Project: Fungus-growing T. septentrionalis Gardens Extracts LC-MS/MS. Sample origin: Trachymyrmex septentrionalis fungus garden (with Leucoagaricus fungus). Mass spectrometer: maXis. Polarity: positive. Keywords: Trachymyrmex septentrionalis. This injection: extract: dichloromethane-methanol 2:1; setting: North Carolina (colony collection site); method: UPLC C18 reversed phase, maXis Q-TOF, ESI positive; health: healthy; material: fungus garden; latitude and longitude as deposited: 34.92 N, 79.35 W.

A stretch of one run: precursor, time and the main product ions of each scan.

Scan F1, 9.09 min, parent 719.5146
719.518 30
717.531 4
717.475 8
594.383 8
593.371 18
580.368 4
579.363 14
523.468 11
467.230 9
454.230 4
453.213 13
327.079 11
196.007 4
195.002 100

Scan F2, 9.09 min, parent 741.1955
544.501 19
415.043 30
359.026 54
355.062 41
344.974 38
341.013 50
300.061 38
299.063 100
282.054 33
281.052 91
263.253 20
262.251 52
239.095 41
225.040 23
198.974 17
167.054 17
149.045 38
147.063 25

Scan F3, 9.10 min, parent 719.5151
719.510 34
717.468 10
594.368 5
593.376 23
580.369 5
579.355 14
551.501 4
524.467 4
523.468 24
467.236 7
454.224 4
453.224 13
328.081 5
327.078 19
195.003 100
176.994 5

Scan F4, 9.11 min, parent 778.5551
721.519 13
720.520 41
720.432 6
719.515 100
594.373 10
593.377 32
579.360 16
467.230 7
454.220 7
453.215 15
435.280 6
371.097 6
357.074 6
355.065 16
327.077 16
301.059 6
223.064 11
184.073 20

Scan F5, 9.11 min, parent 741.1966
737.485 27
551.492 28
523.465 92
415.035 47
359.028 100
355.069 39
341.017 38
299.060 68
282.049 35
281.051 54
280.260 36
262.248 67
239.097 33
221.082 79
207.031 66
198.971 72
195.002 40
149.045 52

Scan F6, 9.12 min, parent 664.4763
664.476 100
554.358 6
553.356 16
552.356 59
510.337 7
493.329 7
492.336 6
440.229 6
394.216 6
380.208 17
338.148 8
336.214 6
318.209 7
306.137 8
290.206 7
278.139 12
260.126 7
177.055 11

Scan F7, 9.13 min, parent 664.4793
664.478 100
662.492 13
553.355 22
552.351 61
548.400 8
492.323 19
446.328 8
441.232 8
440.226 16
380.207 6
334.202 12
325.142 8
324.143 10
316.187 6
279.137 6
278.146 6
260.137 6
232.132 6

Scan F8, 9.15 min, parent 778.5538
776.510 6
741.509 6
721.519 14
720.517 57
719.514 100
594.386 8
593.369 48
580.362 5
579.359 8
467.295 6
467.236 19
453.219 32
378.188 5
377.175 5
327.077 12
305.144 5
184.073 11
105.071 5

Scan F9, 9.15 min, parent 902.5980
902.597 100
900.567 8
899.606 15
846.615 6
843.596 13
842.580 15
603.391 7
429.405 6
406.187 10
389.190 7
388.168 12
387.238 7
369.166 12
364.169 6
361.197 6
255.158 6
198.065 8
167.997 6

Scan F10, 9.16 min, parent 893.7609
619.286 4
563.228 6
430.372 50
429.371 100
411.362 4
233.150 6
219.140 5
205.124 5
165.091 41
163.112 15
109.101 6

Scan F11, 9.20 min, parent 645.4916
519.374 5
470.347 5
469.347 14
397.280 4
339.241 4
338.233 7
337.235 23
309.202 22
266.178 6
265.178 30
193.117 21
178.087 11
177.088 100

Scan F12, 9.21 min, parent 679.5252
677.457 12
677.414 23
595.490 14
595.462 19
522.398 15
493.395 16
466.335 16
465.327 37
437.330 17
437.302 12
410.273 12
392.254 15
391.257 100
353.207 30
335.194 89
307.201 12
250.144 13
234.113 16

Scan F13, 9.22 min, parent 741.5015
741.495 100
739.527 8
739.463 8
643.505 6
524.475 6
523.471 11
391.261 8
313.095 6
284.096 6
251.091 5
247.064 6
225.044 6
223.094 5
198.969 6
195.001 7
109.100 7
97.105 6
95.086 7

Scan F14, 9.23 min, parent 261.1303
261.129 100
259.113 8
228.895 9
203.050 11
177.116 13
157.098 9
151.073 14
134.099 13

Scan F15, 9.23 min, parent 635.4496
635.448 100
633.498 7
633.430 55
579.387 6
578.382 5
524.331 10
523.321 23
522.315 9
521.303 18
501.255 5
411.199 7
312.171 6
265.109 5
261.145 5
259.207 5
195.066 5
185.144 6
155.005 5

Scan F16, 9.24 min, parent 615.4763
469.357 14
337.236 31
309.204 19
241.071 35
223.060 18
221.046 10
213.074 7
198.086 10
197.079 10
195.066 23
193.119 26
191.107 9
179.071 10
178.096 8
177.088 100
169.051 13
151.073 14
141.056 7

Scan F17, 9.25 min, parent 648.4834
648.481 40
519.366 95
490.343 31
462.287 40
406.226 45
378.224 83
350.173 22
323.164 19
322.164 26
304.157 68
287.146 76
286.184 20
286.145 100
276.157 18
245.119 62
190.122 68
177.089 26
121.101 26

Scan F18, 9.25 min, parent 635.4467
635.448 100
633.442 57
577.359 6
524.321 8
523.323 23
522.328 6
522.303 8
521.311 20
478.322 4
424.851 4
420.250 4
411.198 4
409.184 15
318.134 4
261.212 4
244.139 4
221.112 4
115.081 4

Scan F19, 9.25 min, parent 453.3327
453.328 19
450.403 7
420.020 6
361.122 13
355.212 6
286.165 10
261.218 10
211.151 8
193.154 13
187.035 100
133.100 12

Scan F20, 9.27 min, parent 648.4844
648.482 49
519.361 41
519.318 16
490.347 45
434.290 32
378.231 48
350.164 17
322.167 32
304.154 52
287.149 20
286.140 100
263.119 36
234.167 17
226.121 19
217.123 35
211.022 16
190.127 56
121.102 16

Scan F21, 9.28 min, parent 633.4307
633.430 100
631.479 31
578.372 6
523.322 9
522.321 9
521.304 37
468.336 5
465.251 8
412.372 7
409.183 20
261.142 5
249.215 5
223.070 5
211.046 5
141.125 6
137.097 5
133.097 7
109.071 6

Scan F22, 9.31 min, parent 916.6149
916.615 100
914.607 9
913.651 6
897.607 5
857.597 10
856.591 18
804.520 4
741.511 5
576.258 5
461.234 5
378.177 8
360.182 13
342.164 8
332.187 6
291.184 4
270.245 5
217.100 5
151.073 5

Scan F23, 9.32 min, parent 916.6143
916.612 100
913.582 7
857.595 4
856.584 7
651.423 5
646.343 7
552.508 5
380.189 5
379.200 5
378.194 10
360.190 6
342.127 6
333.178 6
332.182 6
314.169 6
291.194 4
115.071 6
107.080 4

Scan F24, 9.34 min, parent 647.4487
587.434 75
535.328 74
475.294 28
365.365 27
364.351 28
322.163 25
319.179 24
304.153 39
295.133 26
294.131 49
286.146 66
258.157 28
229.073 77
213.072 23
211.063 100
190.128 25
149.063 60
147.047 50

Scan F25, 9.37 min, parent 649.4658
649.459 100
647.444 26
589.445 4
538.336 6
537.330 17
535.319 5
423.198 5
406.210 5
361.218 5
295.250 5
277.190 7
238.173 4
213.143 4
195.071 4
190.121 5
175.141 4
123.084 4
108.044 5

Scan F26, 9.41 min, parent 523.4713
521.473 31
520.497 58
392.432 41
332.072 34
325.123 36
255.156 31
245.101 39
233.105 34
191.184 31
189.079 46
159.043 48
152.148 28
151.149 37
145.095 29
140.116 28
123.113 66
109.105 100
99.081 70

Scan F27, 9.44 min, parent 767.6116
764.847 24
720.533 52
719.508 63
706.490 45
705.502 51
666.538 22
594.386 20
593.380 22
579.364 50
454.217 22
453.207 26
327.081 44
326.161 25
309.154 19
308.148 100
280.154 24
198.968 19
157.117 24

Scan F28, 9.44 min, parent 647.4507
647.443 100
645.501 7
589.438 10
588.434 8
587.420 19
535.326 24
476.310 11
475.305 28
474.280 10
447.411 8
304.162 9
250.141 11
218.073 6
213.072 10
212.065 10
211.059 38
193.052 14
147.043 9

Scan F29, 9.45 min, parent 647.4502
647.444 100
589.434 12
588.438 21
587.419 24
535.330 28
475.301 24
423.195 8
407.288 10
363.178 18
271.269 6
230.115 6
229.067 7
225.082 7
215.079 6
213.082 10
211.056 39
164.115 6
98.985 8

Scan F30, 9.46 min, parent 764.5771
762.994 16
762.493 28
721.493 11
720.519 42
719.520 100
706.514 10
705.497 44
703.515 10
702.512 10
594.369 10
593.378 30
580.358 25
579.361 43
453.225 23
308.146 42
288.127 12
244.132 11
95.084 10

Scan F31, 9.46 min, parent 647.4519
647.456 100
645.500 10
589.446 17
588.457 8
587.416 13
537.339 17
536.345 13
535.328 30
475.301 23
425.225 9
423.197 17
363.174 8
303.185 9
211.060 42
193.045 8
191.117 8
139.080 8
123.093 7

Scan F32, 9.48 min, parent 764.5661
762.528 15
761.537 17
721.520 14
720.532 37
719.516 100
705.502 37
594.375 10
593.375 30
579.363 26
454.220 11
453.223 11
346.194 11
345.181 17
327.077 13
308.147 83
299.252 11
198.975 12
107.081 14

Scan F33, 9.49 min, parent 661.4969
661.495 100
659.500 24
658.490 21
550.360 12
549.333 17
491.324 11
378.321 10
350.237 10
306.127 11
290.113 10
262.150 10
197.152 10
173.118 10
159.075 10
136.085 11
127.064 11
117.044 11
109.026 11

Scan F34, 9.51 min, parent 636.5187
310.308 6
282.130 15
280.116 24
265.124 14
264.122 100
263.107 9
262.104 41
236.124 17
221.101 8
220.096 30
218.116 18
216.101 18
192.135 34
190.126 15
163.115 6
150.096 8
107.048 7
95.068 7

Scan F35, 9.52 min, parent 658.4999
658.502 100
656.485 51
548.373 3
547.389 6
546.377 31
545.364 10
544.359 20
435.254 4
434.247 14
433.227 3
432.233 10
320.118 2

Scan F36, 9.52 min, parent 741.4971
741.497 100
739.567 14
739.459 18
738.516 4
684.513 3
632.406 3
630.396 4
599.495 4
576.432 9
575.427 11
551.500 7
524.482 5
523.467 14
392.284 4
391.251 4
260.129 5
198.972 11
195.002 12

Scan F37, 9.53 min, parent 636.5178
282.130 8
280.117 5
265.124 21
264.122 100
262.109 31
246.118 5
236.124 12
234.108 8
221.103 5
220.097 23
218.119 9
216.099 6
193.146 6
192.137 31
191.120 8
190.123 34
163.111 11
150.093 9

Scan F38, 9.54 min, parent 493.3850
493.387 100
440.338 6
383.274 13
382.267 23
381.264 75
336.801 7
325.290 5
322.225 8
319.792 8
318.799 7
275.806 6
270.139 7
269.133 46
224.130 5
191.009 5
187.146 5
127.072 7
125.056 8

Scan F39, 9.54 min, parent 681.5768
679.609 10
650.555 10
394.272 10
373.367 10
369.296 12
293.090 10
280.123 14
279.133 9
266.108 10
265.129 9
264.274 9
264.122 100
254.127 9
192.138 25
190.123 10
150.094 11
146.123 10
133.097 10

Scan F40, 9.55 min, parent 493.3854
420.345 19
409.139 23
408.792 23
382.262 64
381.258 100
363.817 27
345.303 32
341.190 23
336.813 21
318.790 25
274.790 29
273.796 20
271.999 19
269.162 28
269.137 74
179.140 23
165.037 29
109.100 32

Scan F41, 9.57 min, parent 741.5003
741.503 100
739.580 4
739.466 25
738.503 4
601.517 4
599.498 5
576.440 8
575.428 12
551.508 4
524.474 8
523.472 12
458.280 3
300.267 4
299.264 7
252.045 3
198.974 28
195.005 21
152.075 3

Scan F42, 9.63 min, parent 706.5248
706.530 100
595.414 18
594.397 21
563.508 15
550.404 18
548.390 15
438.277 11
426.321 10
425.340 10
337.233 42
336.211 23
334.205 16
266.178 10
265.178 16
249.141 14
239.227 11
193.122 10
177.090 25

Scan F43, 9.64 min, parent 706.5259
706.529 74
594.399 19
580.362 11
579.373 11
551.415 10
453.229 10
438.286 13
426.316 12
425.316 20
338.235 21
337.238 54
336.213 13
265.177 45
209.147 19
193.117 11
178.091 13
177.088 100
102.129 10

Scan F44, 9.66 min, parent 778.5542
741.492 7
721.522 15
720.520 40
719.522 100
594.381 8
593.373 21
580.366 8
579.363 25
575.432 7
467.228 9
453.218 17
367.245 4
327.082 9

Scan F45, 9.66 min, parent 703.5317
664.623 6
604.539 7
594.385 9
551.933 6
425.323 7
354.244 5
353.272 10
338.239 32
337.234 39
318.207 10
265.173 42
209.141 6
203.186 5
194.999 6
193.119 20
191.105 6
177.087 100
135.079 6

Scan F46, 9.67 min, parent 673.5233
498.386 4
497.378 11
425.319 10
353.268 5
338.239 13
337.236 58
265.177 22
194.121 4
193.118 38
178.091 10
177.087 100

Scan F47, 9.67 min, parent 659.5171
659.513 100
657.492 74
657.353 11
656.494 15
546.375 15
491.438 12
449.429 13
442.989 11
415.254 13
395.038 12
339.297 16
321.262 19
321.221 12
267.277 14
265.082 11
239.136 15
161.126 14
97.088 14

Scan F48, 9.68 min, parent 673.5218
497.371 9
338.234 7
337.233 35
265.178 24
193.119 37
178.093 6
177.087 100

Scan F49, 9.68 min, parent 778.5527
775.547 6
741.486 11
721.523 11
720.521 59
719.516 100
595.382 5
594.373 18
593.376 36
580.365 10
579.358 30
576.436 5
468.238 9
467.235 7
454.224 7
453.218 25
328.079 7
327.081 11
299.160 6

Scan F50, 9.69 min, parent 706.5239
706.521 100
594.400 27
550.411 29
538.346 18
482.267 18
436.261 19
392.274 16
380.203 21
362.199 23
338.231 19
337.235 16
319.219 16
281.062 17
265.177 25
262.147 26
208.135 15
193.125 22
177.087 55

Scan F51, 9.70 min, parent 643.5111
641.514 4
498.386 8
497.383 15
365.191 4
353.264 6
338.235 7
337.234 42
194.115 5
193.119 51
178.090 7
177.087 100

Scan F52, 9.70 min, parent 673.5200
671.764 6
671.564 7
671.507 10
670.516 6
577.557 6
506.293 5
498.388 9
497.383 20
425.326 7
393.318 5
337.232 54
266.175 13
265.178 34
194.127 5
193.120 30
178.086 10
177.087 100
155.098 6

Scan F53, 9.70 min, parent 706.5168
706.524 100
594.395 33
580.380 17
579.367 18
567.471 10
538.329 11
520.322 13
498.352 10
416.086 10
392.281 17
363.186 10
362.198 18
337.209 14
262.147 14
234.146 10
177.085 11
139.118 11
135.114 13

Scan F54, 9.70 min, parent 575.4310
575.424 100
573.486 10
573.411 11
572.532 10
553.262 10
525.490 11
517.340 8
463.311 16
413.361 9
353.328 9
351.174 10
271.193 10
253.180 11
235.167 9
190.163 10
177.050 11
163.151 9
129.006 8

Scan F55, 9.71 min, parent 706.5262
706.517 100
703.522 11
595.392 14
594.397 35
579.361 14
564.495 11
537.478 12
482.271 12
474.328 18
453.209 11
433.314 11
429.291 12
409.199 13
337.166 11
221.110 10
206.040 12
185.129 12
184.093 11

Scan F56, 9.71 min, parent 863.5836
863.581 100
861.608 25
861.567 28
803.559 30
783.349 12
752.938 9
575.396 9
513.036 9
311.139 9
311.112 21
293.101 17
257.059 9
252.132 11
248.101 11
243.208 11
187.075 9
163.149 10
157.103 9

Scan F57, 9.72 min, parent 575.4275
575.424 100
572.021 15
556.373 14
544.359 13
517.407 17
491.990 15
465.309 14
463.305 35
460.175 14
294.114 16
283.113 14
247.077 18
180.031 17
177.044 13
165.165 14
145.024 12
131.031 13
120.088 17

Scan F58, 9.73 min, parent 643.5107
643.520 10
641.509 6
498.376 7
497.371 8
385.174 4
353.263 6
338.236 14
337.230 31
193.116 56
181.089 5
178.089 16
177.086 100
97.097 4

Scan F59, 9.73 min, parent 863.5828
863.586 100
861.568 28
860.613 8
821.325 7
804.593 8
803.560 13
803.461 7
801.552 8
750.473 8
691.469 7
519.339 11
347.070 8
311.108 21
309.094 8
267.082 7
265.105 7
247.091 10
163.142 8

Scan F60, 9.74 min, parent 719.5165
719.518 39
594.385 12
593.375 26
580.366 9
579.359 15
545.462 6
523.466 14
467.229 9
454.225 6
453.217 33
328.082 9
327.077 27
251.049 7
195.001 100

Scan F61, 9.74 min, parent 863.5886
863.578 100
861.571 37
803.565 25
801.611 14
438.245 16
347.161 14
346.146 14
339.162 15
313.119 16
312.104 17
311.108 41
288.065 20
275.089 15
272.241 16
265.102 16
207.139 14
201.170 14
177.056 13

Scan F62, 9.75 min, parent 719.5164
719.515 100
595.371 18
594.378 29
593.371 94
581.355 13
580.355 16
579.355 36
523.467 11
467.241 33
454.224 14
453.217 95
414.014 11
377.181 16
327.082 77
251.049 13
195.000 60
159.111 11
123.115 13

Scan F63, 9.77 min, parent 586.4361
558.086 5
557.937 5
531.373 23
530.370 34
476.314 5
475.311 20
474.313 100
419.246 9
418.249 56
363.190 5
362.191 9
352.931 4
306.125 19
286.163 6
282.161 4
250.057 4
230.096 4
226.096 7

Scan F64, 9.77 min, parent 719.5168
719.510 100
594.398 22
594.363 21
593.376 90
580.368 29
579.359 44
575.170 14
467.242 28
454.219 20
453.219 82
377.183 18
328.091 17
327.081 62
324.280 14
297.169 14
254.965 17
225.090 18
121.098 13

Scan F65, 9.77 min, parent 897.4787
711.286 17
676.343 25
675.342 61
621.305 12
620.286 45
619.285 93
565.233 15
564.232 31
563.310 9
563.232 100
471.256 13
415.158 25
219.169 9
203.138 11
164.112 11
163.110 29
149.058 31
119.049 11

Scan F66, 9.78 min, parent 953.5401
732.420 27
731.421 100
677.364 24
676.363 37
675.356 53
620.291 20
619.290 54
564.233 22
563.233 95
489.282 13
472.244 16
416.175 20
415.166 16
342.159 14
282.032 11
205.081 13
149.056 14
107.053 20

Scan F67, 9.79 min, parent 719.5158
719.518 100
594.389 38
593.377 52
581.365 13
580.362 14
579.359 45
564.420 10
531.397 9
468.234 9
454.232 21
453.217 77
453.148 13
378.201 9
327.083 41
297.080 9
251.046 10
197.001 11
195.003 11

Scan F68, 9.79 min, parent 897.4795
767.318 7
732.422 8
731.400 14
676.352 21
675.350 34
621.296 12
620.293 13
619.288 44
564.226 37
563.220 100
415.172 19
386.167 7
219.167 11
218.085 7
205.116 14
163.114 26
149.058 16
107.048 20

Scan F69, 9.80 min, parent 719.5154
719.510 61
717.460 11
595.380 8
594.377 7
593.382 31
580.358 12
579.363 27
551.502 7
545.442 7
523.461 13
467.231 14
454.222 10
453.212 17
328.085 8
327.079 38
251.044 8
195.002 100
176.995 8

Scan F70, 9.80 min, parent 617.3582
589.339 8
553.782 10
519.198 8
517.185 11
477.992 11
477.766 8
475.166 10
352.125 11
351.128 36
336.359 13
336.202 8
333.239 10
333.108 25
259.167 9
220.177 12
219.173 100
192.102 8
177.123 9

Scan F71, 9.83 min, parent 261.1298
261.130 100
210.910 8
203.183 7
189.071 12
185.037 11
184.095 8
136.062 12

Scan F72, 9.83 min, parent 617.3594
615.610 14
615.487 13
614.533 15
594.180 12
551.276 17
540.009 14
351.127 43
336.117 13
333.237 20
333.113 30
321.235 14
249.111 12
234.055 12
220.178 60
219.171 100
201.093 17
199.070 13
161.101 13

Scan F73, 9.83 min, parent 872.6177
872.622 100
870.592 22
829.754 5
812.591 6
760.492 7
701.451 5
700.485 7
670.433 4
629.413 5
495.402 5
420.203 6
400.236 5
362.152 5
316.165 8
306.164 5
221.074 6
219.132 5
161.132 5

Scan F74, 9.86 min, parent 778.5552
778.551 43
776.557 22
775.538 30
741.497 13
720.518 37
719.519 100
717.525 14
594.365 16
593.367 23
579.359 27
467.223 18
453.214 26
327.068 11
268.085 12
267.084 24
261.121 12
249.073 13
221.085 11
